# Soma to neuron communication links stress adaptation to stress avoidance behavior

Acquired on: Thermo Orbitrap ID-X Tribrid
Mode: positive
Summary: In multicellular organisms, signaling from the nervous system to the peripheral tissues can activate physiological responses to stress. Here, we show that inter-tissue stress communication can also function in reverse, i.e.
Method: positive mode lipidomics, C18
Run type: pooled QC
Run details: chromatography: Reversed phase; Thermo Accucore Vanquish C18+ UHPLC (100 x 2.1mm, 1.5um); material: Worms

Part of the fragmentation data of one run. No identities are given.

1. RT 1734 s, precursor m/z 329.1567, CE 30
70.087|871
119.857|735
235.252|751
248.195|806
329.158|999

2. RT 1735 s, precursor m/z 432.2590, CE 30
88.112|999
97.065|426
113.059|316
123.080|252
123.117|302
233.978|262

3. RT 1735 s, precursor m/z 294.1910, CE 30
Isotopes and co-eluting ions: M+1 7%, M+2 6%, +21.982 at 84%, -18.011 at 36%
58.956|999
169.045|963
191.956|954
218.039|977

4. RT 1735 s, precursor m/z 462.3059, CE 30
88.112|999
97.065|372
99.043|533
102.127|665
123.081|394
202.871|342
205.217|378
447.803|393

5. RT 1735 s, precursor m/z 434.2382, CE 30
74.096|701
87.925|509
88.112|999
97.064|547
169.086|714
223.919|485
226.925|515

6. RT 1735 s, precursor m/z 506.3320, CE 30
88.112|999
94.869|286
97.064|556
99.044|526
115.075|388
162.158|264
352.718|286
472.951|258

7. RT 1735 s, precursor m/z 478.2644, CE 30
68.048|618
97.064|999
99.044|967
136.308|546
148.272|562

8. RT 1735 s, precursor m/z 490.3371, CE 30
70.888|274
88.112|999
97.065|370
99.044|350
113.059|291
205.977|259
463.303|302

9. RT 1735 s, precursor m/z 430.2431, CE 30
88.112|999
124.587|498
139.646|476
160.710|538
330.147|477

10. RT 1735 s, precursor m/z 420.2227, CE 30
73.045|559
74.097|656
88.112|999
94.068|561
111.080|610
157.085|524
414.652|599

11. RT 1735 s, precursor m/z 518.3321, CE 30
86.874|664
88.112|999
182.941|663
238.868|676
412.327|768
468.685|674

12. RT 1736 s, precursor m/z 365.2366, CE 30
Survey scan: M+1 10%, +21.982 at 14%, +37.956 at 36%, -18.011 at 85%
56.222|833
61.939|965
62.145|999
65.681|983
83.617|962
220.675|953

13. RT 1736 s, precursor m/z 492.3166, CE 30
59.060|503
74.096|634
88.112|999
90.918|489
123.081|671
231.017|531
265.294|525
472.513|553
480.929|452

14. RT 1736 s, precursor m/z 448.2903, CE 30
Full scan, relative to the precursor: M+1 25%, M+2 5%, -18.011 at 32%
62.849|190
65.215|167
88.112|999
97.065|182
120.843|160

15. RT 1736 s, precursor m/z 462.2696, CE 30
88.112|999
91.116|420
102.127|617
429.278|391

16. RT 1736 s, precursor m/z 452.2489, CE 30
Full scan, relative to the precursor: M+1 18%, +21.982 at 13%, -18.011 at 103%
58.589|926
88.378|879
93.261|869
99.043|933
123.497|871
263.295|890
350.376|999
354.454|882

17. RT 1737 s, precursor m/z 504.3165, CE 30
88.112|999
99.044|528
101.059|447
102.127|696
147.119|467
231.166|407
334.115|472

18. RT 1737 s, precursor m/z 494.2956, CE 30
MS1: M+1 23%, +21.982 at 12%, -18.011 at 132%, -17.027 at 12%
88.112|915
147.128|889
159.014|999
319.658|985

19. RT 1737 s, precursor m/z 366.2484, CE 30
79.198|859
105.878|886
236.362|999
349.002|927

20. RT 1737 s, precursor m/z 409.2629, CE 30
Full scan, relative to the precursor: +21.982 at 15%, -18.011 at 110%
108.141|831
139.830|936
149.992|933
165.954|999

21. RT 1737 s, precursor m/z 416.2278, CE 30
59.060|734
74.097|787
88.112|999
263.013|570

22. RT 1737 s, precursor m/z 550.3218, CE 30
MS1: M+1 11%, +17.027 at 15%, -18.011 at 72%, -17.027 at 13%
61.367|955
62.138|840
63.031|857
72.361|999
72.929|969
74.459|873
77.944|892
243.505|983

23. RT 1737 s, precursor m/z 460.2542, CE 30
59.060|707
78.272|520
88.112|999
100.778|499
101.156|479
111.079|609
140.268|567
173.290|551
197.386|572

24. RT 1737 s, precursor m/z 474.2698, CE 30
88.112|999
99.044|339
189.165|301
454.371|307

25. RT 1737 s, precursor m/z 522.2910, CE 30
88.112|999
97.065|540
97.972|472
214.909|507
344.023|563
496.820|499

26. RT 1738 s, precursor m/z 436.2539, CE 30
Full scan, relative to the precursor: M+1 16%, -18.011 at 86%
50.367|950
56.476|870
59.688|800
63.509|815
74.097|864
79.574|999
97.440|729
99.439|892
128.360|932

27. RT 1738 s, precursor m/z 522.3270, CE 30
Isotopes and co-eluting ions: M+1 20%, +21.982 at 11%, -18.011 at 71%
88.111|734
91.494|828
99.044|968
101.060|999

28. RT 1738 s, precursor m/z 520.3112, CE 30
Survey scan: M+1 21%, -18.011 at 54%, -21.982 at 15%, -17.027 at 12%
59.060|479
88.112|999
91.054|496
92.887|478
97.065|662
97.871|541
99.044|693
102.127|737
111.082|509
120.125|457
123.080|551
131.121|463
201.760|422
464.484|493

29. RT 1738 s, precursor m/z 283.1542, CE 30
52.809|808
77.233|761
79.206|743
98.654|800
104.992|999
105.993|698
129.963|769
145.387|829
177.594|844
248.489|760

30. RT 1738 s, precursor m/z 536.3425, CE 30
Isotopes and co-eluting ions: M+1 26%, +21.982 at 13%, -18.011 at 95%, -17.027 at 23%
59.061|838
69.060|853
97.065|999
491.063|798

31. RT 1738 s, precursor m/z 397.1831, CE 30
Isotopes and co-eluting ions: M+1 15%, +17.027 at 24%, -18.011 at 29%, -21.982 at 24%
50.138|837
63.409|914
97.942|868
125.939|905
155.451|981
334.704|999

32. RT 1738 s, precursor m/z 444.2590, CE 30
55.267|435
67.010|411
70.855|389
88.112|999
89.130|402
225.097|433

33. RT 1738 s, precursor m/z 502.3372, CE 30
88.112|999
100.716|431
123.081|663
133.352|443
211.164|471

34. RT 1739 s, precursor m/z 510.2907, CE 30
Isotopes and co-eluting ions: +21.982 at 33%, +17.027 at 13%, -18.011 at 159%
62.509|914
82.133|910
102.131|978
116.050|999

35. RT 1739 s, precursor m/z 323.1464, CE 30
50.941|673
59.092|751
75.937|631
169.880|618
323.148|999

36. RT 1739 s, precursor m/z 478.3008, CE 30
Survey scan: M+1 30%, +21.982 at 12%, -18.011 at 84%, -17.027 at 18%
59.011|473
59.060|650
86.937|501
88.113|611
97.064|813
99.044|999
128.939|497
191.934|542
228.890|526
241.165|511
261.845|532
452.230|581

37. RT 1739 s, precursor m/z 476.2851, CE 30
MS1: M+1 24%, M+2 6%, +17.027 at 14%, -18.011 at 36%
59.060|899
62.874|526
63.814|489
88.112|999
101.059|583
105.185|533
137.551|511
140.601|583
456.597|541

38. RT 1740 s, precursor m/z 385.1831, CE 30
90.884|678
97.064|999
109.065|883
123.041|753
126.014|916
168.035|756
192.985|643

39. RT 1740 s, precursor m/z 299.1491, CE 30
55.684|749
56.662|750
62.895|900
79.428|812
83.064|814
88.653|999
275.164|899

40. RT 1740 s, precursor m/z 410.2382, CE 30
59.405|924
98.402|984
176.784|826
311.559|999
390.715|874

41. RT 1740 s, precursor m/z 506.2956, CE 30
59.061|357
82.905|359
88.112|999
95.085|343
97.065|660
113.060|527
162.932|351
211.023|385
286.239|338
451.136|406

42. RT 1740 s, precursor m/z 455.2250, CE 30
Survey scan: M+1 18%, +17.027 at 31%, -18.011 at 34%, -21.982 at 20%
75.094|844
97.005|999
347.836|824
422.225|877

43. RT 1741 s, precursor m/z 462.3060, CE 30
88.112|999
97.065|770
99.044|499
102.128|572
110.963|421
111.871|400
259.714|471
323.099|454

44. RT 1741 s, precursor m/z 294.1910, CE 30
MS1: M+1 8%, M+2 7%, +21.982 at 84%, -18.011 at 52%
50.946|963
99.045|999
136.852|844
208.079|942

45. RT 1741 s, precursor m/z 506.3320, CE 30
65.960|322
88.112|999
99.044|461
101.990|314
186.140|350
260.744|329
289.690|327
342.814|342

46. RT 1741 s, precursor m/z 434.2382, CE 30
59.060|589
74.096|914
88.112|999
101.061|553
236.934|533
257.022|569

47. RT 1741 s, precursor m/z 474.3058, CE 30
59.060|592
74.096|677
88.112|999
99.045|648
101.953|695
157.925|613
214.223|661

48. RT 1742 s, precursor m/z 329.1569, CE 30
198.506|947
289.510|999

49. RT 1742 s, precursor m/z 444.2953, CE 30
88.112|999
102.128|697
121.085|365
225.268|426

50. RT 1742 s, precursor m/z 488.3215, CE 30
62.330|324
69.811|316
74.096|430
88.112|999
123.080|377
148.669|374

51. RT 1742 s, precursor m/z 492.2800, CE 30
59.060|794
74.096|999
88.112|718
99.044|699
104.968|583
113.908|746
195.165|638

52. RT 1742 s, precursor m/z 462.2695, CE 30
79.972|338
88.112|999
102.128|692
123.081|419
157.087|405
162.797|335
308.225|366
313.989|362
353.219|350
446.426|482

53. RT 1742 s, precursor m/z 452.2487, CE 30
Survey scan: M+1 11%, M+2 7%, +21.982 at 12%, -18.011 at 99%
63.454|999
65.304|750
97.064|964
159.845|886
164.559|800
372.493|725

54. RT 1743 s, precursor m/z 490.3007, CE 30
61.920|312
88.112|999
97.065|361
255.200|299

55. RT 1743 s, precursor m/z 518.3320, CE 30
58.622|670
88.112|999
165.988|637
332.267|667

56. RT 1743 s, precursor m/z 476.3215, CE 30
88.112|999
97.065|598
197.072|478
243.946|539

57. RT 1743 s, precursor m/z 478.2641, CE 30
59.060|999
73.935|468
88.112|586
99.044|485
113.059|654

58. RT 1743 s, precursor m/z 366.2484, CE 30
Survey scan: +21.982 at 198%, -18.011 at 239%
55.516|775
66.090|713
66.286|999
154.737|852
181.983|786

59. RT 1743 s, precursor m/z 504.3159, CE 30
88.112|999
184.129|460
276.325|426
324.229|447

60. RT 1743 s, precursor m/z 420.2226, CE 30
59.060|829
74.097|661
88.112|928
97.065|886
101.059|999
393.190|677
